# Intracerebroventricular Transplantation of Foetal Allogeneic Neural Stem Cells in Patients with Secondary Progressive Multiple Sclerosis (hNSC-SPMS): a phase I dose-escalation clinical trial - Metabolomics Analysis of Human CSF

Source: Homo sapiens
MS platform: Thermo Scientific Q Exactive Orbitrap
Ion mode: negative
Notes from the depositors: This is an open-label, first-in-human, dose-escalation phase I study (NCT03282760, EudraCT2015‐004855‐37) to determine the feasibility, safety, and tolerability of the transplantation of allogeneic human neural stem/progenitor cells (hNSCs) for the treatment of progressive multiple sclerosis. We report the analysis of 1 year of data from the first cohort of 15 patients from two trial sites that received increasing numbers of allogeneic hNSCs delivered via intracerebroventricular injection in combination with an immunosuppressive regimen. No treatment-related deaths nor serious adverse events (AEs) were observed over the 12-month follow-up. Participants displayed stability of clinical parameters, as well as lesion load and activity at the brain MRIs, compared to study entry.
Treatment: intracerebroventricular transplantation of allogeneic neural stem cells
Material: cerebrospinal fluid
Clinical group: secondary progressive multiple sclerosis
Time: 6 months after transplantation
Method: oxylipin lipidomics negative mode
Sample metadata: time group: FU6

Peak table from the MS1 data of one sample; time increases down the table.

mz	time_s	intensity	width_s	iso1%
355.1764	162	3.0e4	2	-
243.0694	163	6.4e4	3	-
116.9197	163	4.5e4	83	-
159.9781	163	3.2e4	79	-
339.1814	163	2.5e4	2	-
584.1385	165	2.7e4	116	-
453.2110	165	2.1e4	6	-
208.0612	165	2.1e4	8	-
431.2287	166	1.1e5	6	28
245.0830	166	4.2e4	2	-
118.9256	166	6.5e4	12	-
303.9888	167	1.0e5	72	-
339.9195	167	2.4e4	70	-
249.9780	168	1.6e5	70	-
166.0497	168	2.4e4	17	-
310.1637	168	1.0e5	3	14
264.1582	168	4.0e4	3	-
237.0438	168	3.6e4	3	-
744.1405	168	2.7e4	96	-
300.1347	168	2.4e4	2	-
225.1492	168	2.0e4	11	-
226.9866	170	7.4e4	6	-
164.8946	170	4.6e4	147	-
353.1607	170	2.0e4	2	-
300.0255	171	1.4e5	2	-
225.0072	171	1.2e5	3	-
301.0232	171	1.0e5	2	-
367.0138	171	5.2e4	2	-
355.0105	171	2.2e4	2	-
221.9828	171	2.1e4	55	-
345.0320	171	4.5e4	2	-
353.0137	171	4.2e4	2	-
200.8804	171	1.9e4	55	-
255.1602	173	2.4e4	33	-
152.9775	174	5.3e4	71	-
267.0723	174	2.7e4	98	-
251.0960	174	3.3e4	7	-
156.9982	175	3.4e4	88	-
118.9255	176	4.9e4	2	-
179.0705	176	3.3e4	7	-
327.0624	177	6.1e4	5	-
127.0387	177	2.8e4	3	-
289.0694	177	4.3e4	4	-
223.3751	177	2.5e4	16	-
222.0846	177	2.4e4	4	-
159.8929	178	6.9e4	148	-
239.4447	178	2.1e4	13	-
304.0396	179	3.6e4	4	-
269.1396	179	2.1e4	4	-
309.1016	180	8.2e4	4	19
273.1709	180	6.0e4	12	16
377.0037	181	2.5e4	3	-
304.9644	181	2.5e4	2	-
221.0816	181	1.9e5	5	-
127.0387	181	2.7e4	5	-
302.0050	182	7.2e4	3	-
303.0025	182	5.9e4	3	-
282.9950	182	5.1e4	4	-
347.0113	182	4.3e4	2	-
281.1370	183	4.4e4	7	-
329.2336	183	2.2e4	4	-
299.1864	184	3.1e4	9	-
362.1725	184	2.2e4	2	-
211.1334	184	2.5e4	30	-
375.0245	185	2.0e5	3	27
357.0140	185	1.0e5	4	23
439.1527	186	3.6e4	9	-
229.1442	186	1.3e5	6	14
173.0297	186	2.2e4	67	-
222.6794	186	2.1e4	19	-
251.1264	186	1.9e4	5	-
315.0580	186	2.3e5	3	-
291.0160	186	9.2e4	2	-
173.1174	186	9.1e4	22	13
351.0345	186	7.9e4	3	20
403.9459	186	7.4e4	3	-
413.9747	186	5.6e4	2	-
118.9255	186	5.2e4	3	-
316.0569	186	4.9e4	3	-
300.0434	186	4.7e4	3	-
385.0213	186	3.5e4	2	-
405.9427	186	3.4e4	3	-
317.0544	186	3.1e4	2	-
365.0344	186	2.6e4	2	-
288.9366	186	1.9e4	72	-
359.0219	187	2.6e4	2	-
127.0386	187	2.2e4	2	-
114.9350	187	2.2e4	35	-
239.0922	187	5.5e4	3	-
195.1020	187	2.0e4	3	-
249.1130	188	5.1e4	5	-
127.0380	188	2.6e4	3	-
289.1058	189	4.2e4	6	-
221.1180	190	1.3e5	6	10
283.2644	192	2.7e4	92	-
259.1187	192	2.1e4	14	-
223.1335	192	2.9e5	2	13
215.1648	192	6.8e4	7	-
195.1384	192	2.5e4	2	-
315.1813	193	1.0e5	3	-
209.1542	193	1.5e5	3	12
253.1445	193	7.8e4	4	-
202.9390	193	1.9e4	53	-
321.1319	194	2.5e4	3	-
209.0666	194	4.9e4	77	-
300.0256	196	7.0e4	5	-
271.1915	196	2.5e4	9	-
193.0863	196	1.5e5	3	13
427.0324	196	3.3e4	3	-
403.9458	197	1.1e5	4	27
292.0147	197	9.5e4	2	-
255.0545	197	5.2e4	3	-
301.0234	197	5.0e4	7	-
435.0822	197	4.0e4	146	-
166.0864	197	3.7e4	142	-
368.9770	197	3.6e4	2	-
171.0191	197	3.1e4	148	-
405.0890	197	3.0e4	2	-
359.0023	197	3.0e4	2	-
405.0274	197	2.7e4	3	-
222.6823	197	2.7e4	3	-
300.0431	197	2.6e5	2	9
316.0571	197	2.0e5	2	-
227.1649	197	1.1e5	7	15
434.9911	197	9.5e4	2	38
301.0406	197	9.4e4	2	-
413.9747	197	9.3e4	2	23
371.9751	197	9.0e4	2	-
370.9772	197	8.9e4	2	-
154.9463	197	8.7e4	2	-
421.0843	197	7.4e4	2	31
372.9731	197	5.1e4	2	-
293.0129	197	5.0e4	2	-
431.0307	197	4.9e4	2	-
399.0100	197	4.4e4	2	-
684.0353	197	4.3e4	2	-
507.0308	197	4.2e4	1	-
407.0065	197	4.2e4	2	-
282.9949	197	3.7e4	3	-
685.0356	197	3.6e4	1	-
280.9879	197	3.5e4	2	-
316.0751	197	3.4e4	144	-
559.9964	197	3.3e4	2	-
215.0044	197	3.3e4	2	-
446.9945	197	3.3e4	2	-
377.0038	197	3.2e4	2	-
393.0532	197	3.0e4	2	-
383.0328	197	2.8e4	2	-
463.9567	197	2.8e4	3	-
438.9652	197	2.7e4	2	-
421.9576	197	2.6e4	2	-
486.9498	197	2.5e4	2	-
355.0288	197	2.5e4	1	-
114.0741	197	2.1e4	45	-
439.9633	197	2.0e4	2	-
407.0686	197	3.0e5	2	26
385.0238	197	2.4e5	2	28
320.0326	197	2.4e5	2	-
287.0445	197	1.7e5	2	-
357.0154	197	1.3e5	2	-
375.0244	197	1.3e5	2	32
419.9602	197	1.2e5	2	-
180.9725	197	1.1e5	72	-
227.9859	197	1.1e5	2	-
301.0055	197	1.1e5	2	-
418.9620	197	9.9e4	2	-
272.9924	197	9.7e4	2	-
686.0123	197	9.2e4	2	62
208.9751	197	8.9e4	2	-
321.0301	197	8.7e4	2	-
454.9814	197	7.8e4	2	32
527.0206	197	7.6e4	2	40
228.9833	197	6.1e4	2	-
240.0634	197	5.8e4	3	-
420.9585	197	5.7e4	2	-
245.9963	197	5.6e4	2	-
453.0123	197	5.5e4	2	-
359.0217	197	5.5e4	3	-
385.0116	197	5.1e4	2	-
364.9312	197	5.1e4	1	-
400.9893	197	4.9e4	2	-
246.9941	197	4.8e4	2	-
397.0032	197	4.7e4	2	-
436.9699	197	4.6e4	1	-
658.1581	197	4.6e4	102	-
297.5823	197	4.2e4	2	-
358.0140	197	3.9e4	2	-
561.9749	197	3.5e4	2	-
468.9765	197	3.4e4	2	-
405.0529	197	3.4e4	2	-
409.9313	197	3.3e4	2	-
127.0387	197	3.3e4	11	-
487.9477	197	3.2e4	2	-
210.9548	197	2.6e4	2	-
373.9721	197	2.5e4	1	-
415.0139	197	2.3e4	2	-
435.0997	197	2.1e4	1	-
408.9328	197	2.0e4	1	-
371.0660	198	7.5e4	147	34
461.9596	198	4.9e4	2	-
595.1213	198	3.6e4	101	-
416.9618	198	3.1e4	2	-
204.9399	198	2.6e4	67	-
359.0842	198	2.3e4	8	-
270.2155	198	2.1e4	87	-
139.0059	198	2.9e4	60	-
296.5103	198	2.4e4	3	-
283.1917	198	2.3e4	26	-
261.0984	199	3.0e4	9	-
177.0912	199	3.0e4	4	-
147.9565	200	1.9e4	4	-
374.2448	200	2.5e4	2	-
127.0388	201	2.4e4	2	-
329.2335	202	2.0e5	4	21
299.1863	202	1.9e4	4	-
373.9528	203	1.7e5	1	-
255.2329	203	1.3e5	93	-
353.0134	203	1.2e5	1	-
657.1581	203	1.0e5	145	-
224.6720	203	2.5e5	3	-
275.0363	204	2.9e5	4	-
243.0353	204	2.6e5	3	-
309.0315	204	1.8e5	3	-
463.2338	204	1.8e5	9	-
357.0138	204	1.4e5	3	-
199.1332	204	1.1e5	88	-
151.0050	204	2.2e5	3	-
158.9775	204	1.5e5	148	-
277.0334	204	1.4e5	4	-
375.0237	204	1.3e5	3	-
146.9222	204	1.1e5	18	-
135.0440	204	8.2e4	150	-
150.0077	204	2.9e5	4	-
221.0483	204	2.4e5	2	-
222.3177	204	2.1e5	2	-
284.0850	204	1.9e5	3	-
351.0341	204	1.9e5	3	-
192.9803	204	1.3e5	3	-
285.0822	204	1.5e5	3	-
384.9496	204	1.5e5	3	-
150.9875	204	1.3e5	3	-
143.0703	204	1.1e5	181	-
162.8925	204	1.1e5	177	-
355.0284	205	2.4e5	6	-
582.1411	205	1.4e5	134	-
530.0420	205	1.3e5	3	-
225.3758	205	1.5e5	1	-
164.9262	205	1.3e5	10	-
164.0818	205	8.7e4	3	-
779.3651	205	8.4e4	3	-
154.0861	205	8.3e4	2	-
114.9327	205	7.0e4	25	-
464.1131	205	2.4e5	116	-
381.9663	205	1.4e5	5	-
242.9424	205	8.5e4	5	-
331.9538	205	8.3e4	3	-
118.9253	205	6.0e4	1	-
150.0114	205	5.4e4	4	-
656.1602	206	1.6e5	194	-
657.1578	206	1.4e5	25	-
297.9926	206	1.1e5	4	-
165.0184	206	4.7e4	3	-
583.1383	206	1.3e5	18	-
729.1785	206	1.1e5	148	-
238.9582	206	9.1e4	2	-
137.0708	206	7.5e4	36	-
571.1111	206	6.4e4	18	-
168.1019	206	4.2e4	18	-
340.9839	206	4.2e4	4	-
135.0440	206	6.3e4	25	-
339.9841	206	5.7e4	3	-
102.9320	206	4.5e4	3	-
581.1405	207	2.7e5	152	-
430.0057	207	6.3e4	2	-
355.9868	207	4.9e4	3	-
148.9176	207	3.7e4	11	-
118.9314	207	3.6e4	2	-
135.0551	207	3.2e4	2	-
157.0108	207	2.2e5	29	-
146.9819	207	6.1e4	38	-
658.1580	207	5.7e4	19	-
645.1304	207	4.1e4	17	-
127.0387	207	4.0e4	2	-
165.0658	207	3.7e4	7	-
137.0231	207	3.2e4	6	-
112.9979	207	2.2e4	20	-
593.1224	207	1.2e5	121	-
373.9529	207	1.2e5	8	-
156.8938	207	7.4e4	26	-
302.9846	207	6.7e4	2	-
121.0393	207	5.6e4	4	-
157.0971	207	5.3e4	1	-
159.0651	207	5.0e4	24	-
363.9248	207	3.5e4	5	-
477.9583	207	3.2e4	3	-
194.9233	207	3.1e4	8	-
148.9790	207	3.0e4	8	-
356.0300	207	2.4e4	3	-
203.0595	208	1.2e5	76	-
147.9201	208	6.6e4	19	-
112.0390	208	5.8e4	11	-
181.0975	208	4.7e4	20	-
265.1424	208	4.3e4	3	-
216.8534	208	3.4e4	16	-
215.0923	208	3.3e4	27	-
376.0245	208	3.0e4	3	-
183.1019	208	2.7e4	25	-
180.9226	208	2.5e4	8	-
142.9950	208	2.3e4	7	-
149.9357	208	9.4e4	21	-
160.8917	208	7.5e4	25	-
118.9255	208	6.5e4	9	-
730.1788	208	6.4e4	59	-
161.0121	208	3.3e4	5	-
423.1924	208	2.9e4	3	-
172.9758	208	2.0e4	4	-
243.1601	208	2.1e5	5	20
494.1096	208	7.3e4	2	32
161.8931	208	4.6e4	24	-
134.0348	208	4.4e4	20	-
239.1647	208	4.0e4	5	-
310.9307	208	3.6e4	3	-
134.0460	208	3.3e4	23	-
315.0827	208	2.6e4	3	-
209.0790	208	2.1e4	13	-
130.9824	209	3.3e4	27	-
567.0884	209	3.0e4	3	-
732.1770	209	2.5e4	21	-
114.0183	209	2.5e4	20	-
423.9353	209	2.4e4	8	-
147.9565	209	2.4e4	11	-
144.0443	209	2.3e4	21	-
134.8639	209	2.1e4	10	-
655.1595	209	2.9e5	202	-
465.1100	209	6.4e4	34	-
144.9222	209	3.4e4	6	-
155.0702	209	2.9e4	14	-
261.9416	209	2.8e4	8	-
156.9980	209	2.7e4	11	-
129.9745	209	2.3e4	9	-
323.8844	209	2.2e4	4	-
139.0501	209	2.2e4	20	-
125.0595	209	2.1e4	4	-
179.0816	209	2.0e4	16	-
156.0655	209	1.9e4	4	-
136.0392	209	1.9e4	2	-
346.0540	209	7.5e4	3	-
217.1116	209	3.6e4	8	-
169.0860	209	2.7e4	22	-
285.1265	209	2.7e4	2	-
195.1134	209	2.6e4	4	-
206.9722	209	2.1e4	10	-
646.1312	209	2.0e4	20	-
154.0974	209	1.9e4	4	-
187.0968	210	1.1e5	23	-
190.9276	210	2.9e4	19	-
173.0296	210	2.8e4	11	-
279.9079	210	2.6e4	14	-
150.0549	210	2.3e4	13	-
552.1488	210	2.1e4	23	-
190.0976	210	2.1e4	7	-
204.9659	210	2.0e4	8	-
146.9375	210	3.5e4	16	-
153.0659	210	2.9e4	27	-
261.9139	210	2.8e4	11	-
163.0866	210	2.8e4	43	-
183.1131	210	2.3e4	33	-
141.0545	210	2.0e4	30	-
283.1918	210	4.9e4	7	-
375.0419	210	4.6e4	2	-
158.8920	210	4.4e4	24	-
227.1283	210	4.4e4	9	-
182.0815	210	4.1e4	9	-
236.9118	210	2.4e4	22	-
187.1331	211	9.6e4	8	-
374.0446	211	7.9e4	2	-
159.8928	211	7.2e4	23	-
270.2073	211	7.2e4	2	-
222.9375	211	3.0e4	6	-
596.1211	211	1.9e4	9	-
789.1443	211	1.9e4	2	-
180.9724	211	7.5e4	21	-
152.9774	211	4.3e4	5	-
231.9314	211	2.7e4	12	-
499.0897	211	9.0e4	25	-
303.9886	211	8.9e4	21	-
199.9404	211	3.8e4	17	-
168.0656	211	2.1e4	11	-
201.0761	212	2.1e4	21	-
267.9287	212	2.9e4	4	-
147.0552	212	2.4e4	22	-
176.0821	212	2.0e4	22	-
111.0550	212	1.9e4	32	-
235.9438	213	3.3e4	11	-
132.0555	213	2.6e4	34	-
209.1174	213	2.3e4	6	-
253.9548	213	2.1e4	11	-
119.0602	213	2.0e4	22	-
190.0105	213	1.9e4	7	-
289.9367	213	1.0e5	21	-
